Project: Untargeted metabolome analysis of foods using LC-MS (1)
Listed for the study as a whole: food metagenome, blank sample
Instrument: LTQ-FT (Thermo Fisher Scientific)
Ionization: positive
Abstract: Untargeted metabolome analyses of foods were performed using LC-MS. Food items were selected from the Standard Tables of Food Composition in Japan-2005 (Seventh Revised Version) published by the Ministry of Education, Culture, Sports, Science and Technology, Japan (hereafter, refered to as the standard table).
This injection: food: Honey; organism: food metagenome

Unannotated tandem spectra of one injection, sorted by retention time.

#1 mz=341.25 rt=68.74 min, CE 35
strong (>30%): 323.3378
medium (5-30%): 157.1197
weak (<5%): 215.2203 245.1974 251.2410 253.2498 267.2318 276.8569 305.2537

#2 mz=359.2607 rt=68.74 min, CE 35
strong (>30%): 341.2553
medium (5-30%): 197.1376 198.1022 214.2336 251.2328 350.8213
weak (<5%): 225.0236 243.2392 261.2383 265.0895 311.1681 313.2386 316.0680 318.2036 324.2821 327.6504

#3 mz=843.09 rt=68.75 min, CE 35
strong (>30%): 643.3262 743.1996 782.7125 811.9222 816.5416 824.8651 825.6712
medium (5-30%): 369.3750 381.2551 500.1302 527.1296 578.8275 644.5534 760.7219 762.3922

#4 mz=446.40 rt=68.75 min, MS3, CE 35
strong (>30%): 428.4378
medium (5-30%): 326.3600 368.3269 410.3637
weak (<5%): 380.2312 398.3773

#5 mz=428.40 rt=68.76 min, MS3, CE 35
strong (>30%): 380.3188 398.4873 410.3138
medium (5-30%): 144.0931 185.8065 392.7433
weak (<5%): 155.6664 282.3345 346.3511 350.3779 368.5949

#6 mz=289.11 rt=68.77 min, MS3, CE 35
strong (>30%): 211.2548 261.1041 271.2181 274.2033
medium (5-30%): 183.3388 187.0513 217.2636 225.3356 227.1938 231.2885 233.5204 235.3586 240.9934 243.2688 245.2202 247.1143 253.2157 256.0973

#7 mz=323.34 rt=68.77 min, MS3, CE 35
strong (>30%): 247.2272 305.2293
medium (5-30%): 120.9684 129.1291 135.2530 141.0697 149.0262 150.8371 182.9355 185.1397 219.0689 245.0853 252.8159 253.4756 269.9015 277.4935 279.5108 281.3239

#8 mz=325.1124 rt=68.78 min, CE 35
strong (>30%): 268.2060 269.2194 289.0161
medium (5-30%): 145.0061 163.0415 253.0684 271.0433 307.1261
weak (<5%): 199.0757 222.8825 225.1471 229.0765 246.9451 259.2569 265.1838

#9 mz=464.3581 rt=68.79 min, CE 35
strong (>30%): 446.3520
medium (5-30%): 428.4570
weak (<5%): 447.3575

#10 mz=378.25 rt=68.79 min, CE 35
strong (>30%): 126.8399 185.1311 238.9200 241.1233 288.1513 325.3629 342.3293 360.3358 361.1012
medium (5-30%): 144.8886 153.0886 163.1818 169.1416 179.1484 220.7731 223.2704 262.1895 289.1140

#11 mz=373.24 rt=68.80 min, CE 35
strong (>30%): 283.0074 355.3371
medium (5-30%): 179.0502 211.0647 265.2369 274.0380 279.2358 281.2066 291.0378 305.2494 337.2360 343.3921 356.2196
weak (<5%): 193.0809 200.2085 225.2691 257.0985 315.3727

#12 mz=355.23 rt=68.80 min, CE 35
strong (>30%): 337.2585
medium (5-30%): 313.7977
weak (<5%): 221.2620 225.0374 231.1624 255.0808 261.3123 269.9991 292.9224 319.2816 338.3329

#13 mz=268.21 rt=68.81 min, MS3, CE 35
strong (>30%): 212.1391
medium (5-30%): 252.4315
weak (<5%): 181.4659 185.3837 213.2985

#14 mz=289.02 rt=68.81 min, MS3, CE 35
strong (>30%): 144.9757 174.9681 202.8371 211.1044 253.0374
medium (5-30%): 247.4750

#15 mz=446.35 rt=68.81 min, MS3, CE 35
strong (>30%): 428.4473
medium (5-30%): 326.4036 368.4007 410.4150
weak (<5%): 257.0726 285.9921 398.4850

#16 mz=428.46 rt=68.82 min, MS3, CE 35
strong (>30%): 392.5892 398.4289 410.4284
medium (5-30%): 284.1912 338.4339 352.7157 366.7255 380.2046

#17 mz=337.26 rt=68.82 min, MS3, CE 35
strong (>30%): 319.3359
medium (5-30%): 196.6865 213.1172 227.2059 229.3210 239.1161 242.8573 279.4107 295.8110 309.3704 323.0879
weak (<5%): 167.1673 171.3095 195.2234

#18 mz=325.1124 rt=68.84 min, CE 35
strong (>30%): 268.1423 269.2186 288.8639 307.0201
medium (5-30%): 127.0757 162.9273 271.1396
weak (<5%): 184.0082 211.0984 228.9586 253.0000 259.0946 279.2879

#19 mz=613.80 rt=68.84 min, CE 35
strong (>30%): 351.2521 443.3232 523.1439 539.5524 583.4193 585.3145
medium (5-30%): 192.9262 230.2364

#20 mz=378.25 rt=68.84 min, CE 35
strong (>30%): 342.9724 360.1946 361.2144 369.6522
medium (5-30%): 182.8820 196.1434 211.2101 223.2152 286.2964 288.2866 289.1856 291.3022 297.2498 332.3194 334.1098 337.3810 342.2035 348.0681

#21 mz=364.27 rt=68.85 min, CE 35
strong (>30%): 203.1066 275.1520 334.0613 345.8615 346.9211
medium (5-30%): 114.8973 146.8882 164.8130 210.0229 213.8338 226.0151 270.2779 295.0620 305.2456 311.3362 323.2626 328.7782 354.8917

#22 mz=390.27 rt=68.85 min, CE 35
strong (>30%): 370.9519 372.8113
medium (5-30%): 260.3112 318.3901 341.1722 355.3758

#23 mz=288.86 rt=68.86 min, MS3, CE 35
strong (>30%): 141.1217 253.0828 271.2622
medium (5-30%): 164.9926 205.2101

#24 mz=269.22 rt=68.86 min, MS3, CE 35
strong (>30%): 212.0839 213.1170
medium (5-30%): 76.5335 130.2057 253.4451
weak (<5%): 124.9851

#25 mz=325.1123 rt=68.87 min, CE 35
strong (>30%): 268.2535 269.1793 288.8476 307.0823
medium (5-30%): 127.0353 162.9180 253.1660 258.8522 271.0580 279.1121
weak (<5%): 192.7787 199.1389 209.2590 224.7385 240.8016 247.1568 281.2575 292.9057

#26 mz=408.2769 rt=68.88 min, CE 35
strong (>30%): 390.2480
medium (5-30%): 211.0520 241.9806 257.2313 260.1443 267.1912 276.1751 286.9004 327.3410 334.3373 336.2608 337.1418 339.3792 346.0620 363.0284 372.7159 377.4115 391.1314

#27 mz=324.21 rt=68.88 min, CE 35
strong (>30%): 268.2086
weak (<5%): 278.1408 308.2536

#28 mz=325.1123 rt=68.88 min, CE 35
strong (>30%): 269.2141 289.9727 308.2829
medium (5-30%): 162.8984 214.8821 236.0580 247.9677 259.2590 268.2774 270.0777 272.1197 288.8149 309.1899
weak (<5%): 228.2000 232.8528 254.1864 262.0256 295.9061

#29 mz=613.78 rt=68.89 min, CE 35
strong (>30%): 201.0352 352.1050 389.3316 457.2746 483.0499 499.4799 525.7471 595.1162 596.4033
medium (5-30%): 309.2211 412.8960 415.4353 452.1710 510.4236 519.5366 529.9268 538.7557 592.8824

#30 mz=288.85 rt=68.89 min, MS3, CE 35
strong (>30%): 148.1740 163.1068 259.0002 269.8707 271.3885
medium (5-30%): 181.0274 253.0543
